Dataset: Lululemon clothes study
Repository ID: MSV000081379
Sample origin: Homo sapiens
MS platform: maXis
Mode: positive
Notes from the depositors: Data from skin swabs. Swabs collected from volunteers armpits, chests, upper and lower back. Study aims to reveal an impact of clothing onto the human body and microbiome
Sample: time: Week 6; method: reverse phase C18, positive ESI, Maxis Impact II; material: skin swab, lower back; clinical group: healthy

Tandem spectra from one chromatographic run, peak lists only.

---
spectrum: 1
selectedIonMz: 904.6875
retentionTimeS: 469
mz_array: [115.112, 116.114, 117.093, 173.152, 175.133, 216.269, 231.201, 273.168, 291.214, 367.274, 432.031, 460.731, 466.235, 486.476, 505.336, 647.437, 671.503, 703.637, 731.197, 737.505, 755.570, 766.580, 814.505, 827.337, 848.481, 855.643, 859.866, 870.515, 884.905, 888.659, 900.966, 904.694]
intensity_array: [28, 46, 34, 41, 71, 18, 57, 32, 21, 25, 29, 41, 19, 9, 34, 21, 31, 28, 21, 28, 35, 19, 31, 34, 24, 34, 29, 29, 29, 21, 32, 100]

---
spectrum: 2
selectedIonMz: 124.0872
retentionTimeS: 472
mz_array: [112.514, 124.086]
intensity_array: [25, 100]

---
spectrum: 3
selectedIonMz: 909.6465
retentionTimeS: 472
mz_array: [265.176, 284.813, 305.178, 327.025, 343.358, 347.410, 429.724, 434.286, 436.039, 557.063, 557.312, 695.662, 723.089, 727.981, 740.662, 756.633, 815.392, 834.617, 851.222, 899.515, 900.561, 904.977, 905.636, 905.699, 906.703, 907.495, 907.596, 907.645, 907.879, 909.645]
intensity_array: [9, 9, 17, 7, 9, 9, 4, 5, 3, 15, 10, 10, 8, 7, 4, 6, 9, 8, 13, 7, 6, 3, 8, 9, 10, 6, 8, 18, 7, 100]

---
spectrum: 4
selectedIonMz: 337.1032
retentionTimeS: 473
mz_array: [224.201, 294.148, 296.214, 310.848, 335.182, 335.218, 337.107]
intensity_array: [22, 10, 29, 29, 20, 24, 100]

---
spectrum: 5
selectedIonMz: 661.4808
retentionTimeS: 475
mz_array: [80.953, 101.096, 107.969, 117.091, 160.058, 215.145, 233.163, 285.809, 291.211, 309.123, 323.105, 331.198, 337.103, 344.843, 413.277, 447.302, 480.587, 503.334, 507.686, 537.359, 541.406, 543.419, 581.462, 585.353, 631.610, 644.625, 648.727, 658.466, 659.714, 661.484]
intensity_array: [14, 12, 11, 15, 7, 19, 10, 8, 10, 5, 7, 5, 6, 8, 10, 7, 4, 7, 6, 11, 6, 10, 8, 8, 9, 6, 7, 5, 13, 100]

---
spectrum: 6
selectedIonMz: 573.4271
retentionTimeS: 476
mz_array: [184.893, 267.272, 299.862, 312.954, 313.303, 464.706, 468.759, 469.221, 502.355, 536.975, 538.010, 543.386, 544.728, 548.458, 552.448, 553.773, 558.225, 573.431]
intensity_array: [10, 8, 14, 9, 5, 9, 9, 9, 7, 5, 8, 14, 7, 10, 7, 7, 7, 100]

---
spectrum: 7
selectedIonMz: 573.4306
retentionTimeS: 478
mz_array: [157.126, 246.154, 300.286, 319.210, 322.864, 329.240, 333.936, 399.225, 502.788, 504.710, 520.941, 537.506, 537.996, 552.546, 573.431]
intensity_array: [11, 13, 9, 3, 7, 6, 12, 10, 7, 8, 9, 15, 14, 9, 100]

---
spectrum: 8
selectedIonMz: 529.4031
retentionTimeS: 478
mz_array: [157.124, 200.958, 312.775, 325.798, 340.754, 356.921, 450.394, 451.392, 463.278, 484.862, 495.334, 496.192, 527.388, 529.407]
intensity_array: [26, 26, 20, 13, 16, 25, 15, 16, 15, 21, 36, 8, 15, 100]

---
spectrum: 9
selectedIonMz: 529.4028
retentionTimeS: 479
mz_array: [157.121, 199.063, 202.897, 228.956, 355.114, 408.654, 447.706, 485.726, 487.329, 490.919, 495.341, 495.829, 500.772, 503.316, 507.775, 521.555, 527.397, 529.408]
intensity_array: [18, 21, 15, 27, 21, 4, 20, 15, 10, 21, 21, 17, 8, 29, 21, 25, 13, 100]

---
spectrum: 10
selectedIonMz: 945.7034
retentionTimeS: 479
mz_array: [102.107, 115.075, 115.111, 117.091, 159.140, 173.047, 173.092, 173.154, 173.197, 174.163, 177.153, 180.907, 184.891, 231.193, 231.258, 232.194, 233.209, 247.192, 249.205, 289.243, 291.216, 307.249, 309.214, 358.296, 366.294, 367.264, 406.335, 423.354, 465.342, 481.369, 521.386, 535.260, 539.415, 598.117, 943.996, 944.070]
intensity_array: [24, 20, 59, 16, 18, 17, 13, 100, 17, 18, 17, 18, 18, 50, 13, 17, 14, 17, 21, 25, 13, 15, 19, 18, 17, 18, 18, 20, 17, 17, 22, 15, 18, 14, 63, 20]

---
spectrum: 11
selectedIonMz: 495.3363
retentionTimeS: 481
mz_array: [81.033, 101.100, 115.113, 116.080, 117.091, 173.154, 174.156, 186.128, 191.169, 213.104, 231.185, 233.179, 254.916, 255.152, 282.827, 289.257, 294.735, 311.214, 348.291, 367.969, 369.262, 442.731, 445.290, 485.371, 485.849, 487.294, 493.238, 495.339]
intensity_array: [4, 4, 6, 5, 5, 11, 5, 6, 5, 5, 4, 4, 4, 4, 5, 4, 4, 4, 5, 4, 4, 7, 6, 5, 4, 5, 6, 100]

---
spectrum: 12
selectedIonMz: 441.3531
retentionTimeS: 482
mz_array: [131.983, 184.891, 210.819, 278.187, 323.287, 344.806, 361.345, 408.184, 420.727, 436.301, 439.351, 441.352]
intensity_array: [13, 12, 10, 14, 14, 13, 13, 7, 7, 12, 8, 100]

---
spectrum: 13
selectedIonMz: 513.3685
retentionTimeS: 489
mz_array: [101.097, 115.073, 115.111, 117.092, 161.070, 173.155, 174.159, 175.134, 177.150, 214.158, 231.159, 231.201, 231.224, 232.206, 233.177, 234.180, 243.163, 249.202, 251.188, 269.706, 273.181, 289.241, 301.786, 308.199, 311.227, 324.807, 347.276, 348.272, 349.258, 369.253, 371.216, 387.294, 427.304, 429.237, 445.313, 513.376]
intensity_array: [36, 19, 100, 33, 14, 81, 35, 25, 24, 37, 19, 35, 15, 15, 15, 18, 22, 31, 23, 17, 17, 15, 15, 20, 21, 14, 17, 16, 17, 14, 26, 15, 24, 19, 28, 26]

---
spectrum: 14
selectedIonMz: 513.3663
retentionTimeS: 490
mz_array: [81.031, 82.035, 97.093, 101.096, 115.113, 116.117, 117.091, 157.119, 173.152, 174.157, 175.134, 185.141, 191.160, 196.883, 214.157, 215.129, 216.173, 231.195, 233.175, 234.178, 249.202, 253.196, 257.137, 272.188, 273.230, 289.239, 307.243, 311.211, 347.281, 369.259, 388.292, 429.287, 485.334, 486.371, 487.321, 504.354]
intensity_array: [45, 14, 17, 13, 96, 12, 100, 15, 49, 24, 56, 13, 19, 13, 13, 12, 12, 17, 53, 12, 16, 16, 13, 12, 13, 22, 20, 13, 21, 30, 12, 16, 21, 16, 19, 14]

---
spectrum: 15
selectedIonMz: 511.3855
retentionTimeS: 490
mz_array: [81.032, 99.082, 101.094, 115.077, 115.112, 117.091, 117.119, 135.101, 155.106, 173.154, 175.134, 176.137, 211.105, 214.154, 231.170, 231.196, 233.173, 247.192, 248.204, 249.204, 269.723, 271.190, 272.195, 289.235, 291.212, 307.249, 309.222, 349.257, 351.267, 371.242, 387.275, 426.346, 427.311, 429.284, 488.328, 503.362]
intensity_array: [28, 16, 16, 21, 89, 63, 22, 16, 15, 100, 37, 20, 18, 15, 15, 32, 25, 17, 15, 15, 15, 15, 30, 21, 29, 33, 16, 28, 16, 25, 17, 15, 15, 17, 26, 17]

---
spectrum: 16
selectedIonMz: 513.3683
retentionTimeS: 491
mz_array: [81.033, 101.099, 115.078, 115.111, 116.117, 117.092, 157.123, 173.153, 174.159, 175.134, 189.152, 191.163, 213.141, 231.194, 233.175, 233.210, 234.178, 272.195, 290.236, 293.107, 305.224, 307.244, 309.214, 311.215, 349.262, 387.094, 405.317, 407.295, 427.305, 428.306, 429.279, 445.325, 448.309, 485.291, 487.334, 503.338]
intensity_array: [16, 23, 17, 61, 23, 42, 21, 97, 19, 100, 20, 17, 17, 42, 31, 25, 20, 21, 16, 19, 18, 16, 22, 25, 21, 18, 16, 17, 16, 19, 19, 16, 17, 18, 19, 18]

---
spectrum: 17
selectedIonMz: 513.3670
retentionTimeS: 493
mz_array: [81.036, 97.103, 97.119, 115.114, 117.091, 159.132, 173.118, 173.153, 174.155, 175.133, 176.142, 214.154, 215.167, 216.123, 231.160, 231.195, 232.197, 233.177, 243.179, 255.158, 289.240, 290.240, 307.247, 311.227, 336.087, 347.273, 349.232, 363.244, 371.245, 388.277, 389.233, 429.293, 465.338, 493.398, 503.352, 511.156]
intensity_array: [32, 18, 18, 100, 90, 16, 17, 67, 14, 31, 19, 13, 16, 13, 17, 22, 16, 48, 25, 13, 13, 16, 18, 17, 16, 15, 13, 15, 13, 14, 13, 18, 17, 14, 15, 13]

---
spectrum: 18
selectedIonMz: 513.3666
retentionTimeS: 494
mz_array: [81.031, 101.094, 115.076, 115.113, 116.121, 117.093, 173.118, 173.155, 173.178, 175.133, 185.121, 191.168, 214.151, 222.870, 231.196, 233.177, 237.182, 256.161, 289.239, 291.219, 292.214, 311.216, 312.215, 331.217, 347.274, 371.241, 388.243, 429.283, 431.282, 446.724, 448.304, 468.863, 480.394, 485.344, 487.338, 505.328]
intensity_array: [44, 36, 26, 100, 26, 35, 20, 38, 26, 47, 33, 20, 31, 32, 31, 40, 26, 24, 20, 21, 19, 27, 16, 19, 21, 39, 16, 21, 20, 18, 17, 17, 21, 26, 28, 19]

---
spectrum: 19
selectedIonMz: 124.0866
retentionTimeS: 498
mz_array: [123.087, 124.089]
intensity_array: [23, 100]

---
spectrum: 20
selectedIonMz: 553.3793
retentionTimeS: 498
mz_array: [81.031, 101.098, 115.110, 117.089, 172.079, 175.135, 255.225, 273.161, 286.850, 298.346, 309.203, 412.799, 430.286, 445.290, 472.488, 505.341, 506.349, 537.007, 537.991, 539.026, 539.512, 550.644, 551.626, 553.382]
intensity_array: [11, 5, 11, 6, 8, 7, 7, 6, 6, 6, 7, 8, 6, 6, 8, 8, 5, 7, 6, 6, 8, 6, 7, 100]

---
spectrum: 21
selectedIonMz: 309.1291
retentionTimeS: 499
mz_array: [150.097, 157.121, 200.106, 231.885, 254.163, 270.826, 292.183, 307.084, 307.144, 309.130]
intensity_array: [19, 13, 16, 14, 10, 12, 9, 13, 13, 100]

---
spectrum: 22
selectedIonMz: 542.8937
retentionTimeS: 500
mz_array: [81.031, 99.080, 101.097, 115.112, 117.091, 159.122, 173.154, 174.157, 175.131, 185.134, 214.160, 231.197, 232.197, 233.173, 234.185, 255.153, 262.204, 272.199, 291.217, 293.239, 301.215, 307.244, 309.224, 311.216, 347.280, 365.300, 371.211, 371.240, 372.241, 387.267, 487.322]
intensity_array: [45, 14, 14, 100, 53, 11, 67, 11, 45, 26, 13, 28, 12, 33, 13, 19, 11, 12, 10, 11, 11, 11, 12, 11, 14, 11, 12, 11, 11, 14, 14]

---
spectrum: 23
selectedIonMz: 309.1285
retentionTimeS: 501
mz_array: [151.099, 155.105, 242.834, 273.059, 309.128]
intensity_array: [16, 20, 14, 12, 100]

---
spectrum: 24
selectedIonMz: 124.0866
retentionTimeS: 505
mz_array: [123.096, 123.848, 124.032, 124.086]
intensity_array: [13, 6, 13, 100]

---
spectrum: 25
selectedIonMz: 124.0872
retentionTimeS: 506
mz_array: [123.076, 124.039, 124.087]
intensity_array: [12, 9, 100]

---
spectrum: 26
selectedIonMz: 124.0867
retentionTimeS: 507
mz_array: [123.090, 123.966, 124.036, 124.087, 124.112]
intensity_array: [8, 7, 18, 100, 11]

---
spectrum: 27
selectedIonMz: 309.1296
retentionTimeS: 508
mz_array: [219.872, 234.836, 236.857, 258.874, 262.843, 277.872, 309.130]
intensity_array: [12, 17, 10, 18, 15, 13, 100]

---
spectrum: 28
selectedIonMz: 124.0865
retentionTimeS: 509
mz_array: [105.952, 124.087]
intensity_array: [11, 100]

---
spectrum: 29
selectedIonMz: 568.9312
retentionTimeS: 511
mz_array: [81.031, 101.096, 115.111, 116.114, 117.091, 118.095, 157.121, 159.139, 173.153, 174.158, 175.132, 185.137, 195.134, 214.153, 231.160, 231.192, 233.176, 234.181, 249.207, 255.154, 289.238, 291.224, 292.225, 301.215, 307.240, 309.223, 349.258, 365.295, 371.245, 387.269, 407.300, 429.284, 485.348, 487.334, 543.387, 545.363]
intensity_array: [24, 17, 71, 11, 51, 10, 9, 11, 100, 10, 29, 14, 8, 13, 8, 23, 30, 9, 8, 16, 11, 11, 13, 12, 8, 8, 11, 8, 8, 8, 10, 16, 9, 11, 10, 9]

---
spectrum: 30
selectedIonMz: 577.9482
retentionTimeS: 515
mz_array: [99.079, 101.092, 115.074, 115.113, 117.090, 126.104, 159.137, 173.154, 174.157, 176.136, 185.142, 214.159, 231.151, 231.192, 233.175, 243.177, 244.164, 269.719, 272.195, 272.697, 301.719, 329.234, 339.252, 371.236, 372.248, 387.235, 427.295, 448.303, 563.375, 571.406, 571.910, 572.363]
intensity_array: [14, 13, 14, 69, 21, 16, 13, 100, 17, 16, 14, 16, 13, 31, 40, 18, 14, 17, 18, 19, 15, 18, 15, 26, 14, 36, 22, 13, 29, 22, 24, 14]

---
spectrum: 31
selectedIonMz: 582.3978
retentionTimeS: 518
mz_array: [81.033, 99.081, 115.114, 117.090, 172.961, 173.155, 174.144, 184.893, 291.244, 299.179, 301.211, 308.248, 313.197, 327.216, 369.763, 369.797, 421.184, 446.817, 502.766, 503.342, 580.424, 582.403]
intensity_array: [8, 11, 10, 17, 8, 8, 12, 10, 9, 8, 9, 9, 8, 8, 9, 12, 9, 8, 8, 9, 13, 100]

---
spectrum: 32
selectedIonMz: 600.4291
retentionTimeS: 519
mz_array: [81.032, 99.083, 101.100, 115.081, 115.112, 116.110, 117.090, 118.094, 163.154, 173.154, 175.089, 175.134, 175.163, 176.133, 185.132, 189.144, 191.174, 214.160, 215.164, 231.193, 233.173, 249.203, 257.185, 271.203, 272.193, 289.229, 291.219, 307.250, 309.231, 329.200, 371.240, 445.330, 482.654, 545.366, 559.383, 561.400]
intensity_array: [51, 10, 10, 20, 74, 10, 54, 35, 10, 100, 10, 29, 12, 10, 12, 11, 10, 20, 10, 34, 21, 16, 10, 11, 11, 10, 10, 18, 18, 11, 10, 11, 12, 10, 11, 14]

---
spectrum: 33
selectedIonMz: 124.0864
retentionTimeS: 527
mz_array: [123.092, 123.959, 124.039, 124.053, 124.067, 124.087]
intensity_array: [11, 6, 7, 7, 13, 100]

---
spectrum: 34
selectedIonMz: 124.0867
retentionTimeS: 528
mz_array: [121.844, 124.086]
intensity_array: [6, 100]

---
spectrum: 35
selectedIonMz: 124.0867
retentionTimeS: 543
mz_array: [84.057, 124.087]
intensity_array: [14, 100]

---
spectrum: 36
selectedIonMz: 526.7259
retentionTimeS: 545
mz_array: [180.910, 184.891, 188.904, 190.898, 191.902, 194.907, 208.913, 231.203, 338.105, 358.968, 359.817, 361.864, 372.983, 482.672, 490.712, 493.778, 509.365, 523.512, 524.365]
intensity_array: [19, 17, 19, 100, 24, 10, 25, 18, 19, 17, 10, 11, 17, 15, 9, 18, 16, 10, 13]

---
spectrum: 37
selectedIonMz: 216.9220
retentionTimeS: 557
mz_array: [80.946, 198.134]
intensity_array: [100, 100]

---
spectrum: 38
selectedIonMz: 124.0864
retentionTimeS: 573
mz_array: [123.061, 123.090, 123.960, 124.037, 124.086]
intensity_array: [3, 14, 4, 4, 100]

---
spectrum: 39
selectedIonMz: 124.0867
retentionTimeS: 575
mz_array: [123.091, 124.037, 124.057, 124.087]
intensity_array: [19, 9, 8, 100]

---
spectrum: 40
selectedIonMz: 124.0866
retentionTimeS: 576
mz_array: [83.061, 124.087]
intensity_array: [6, 100]
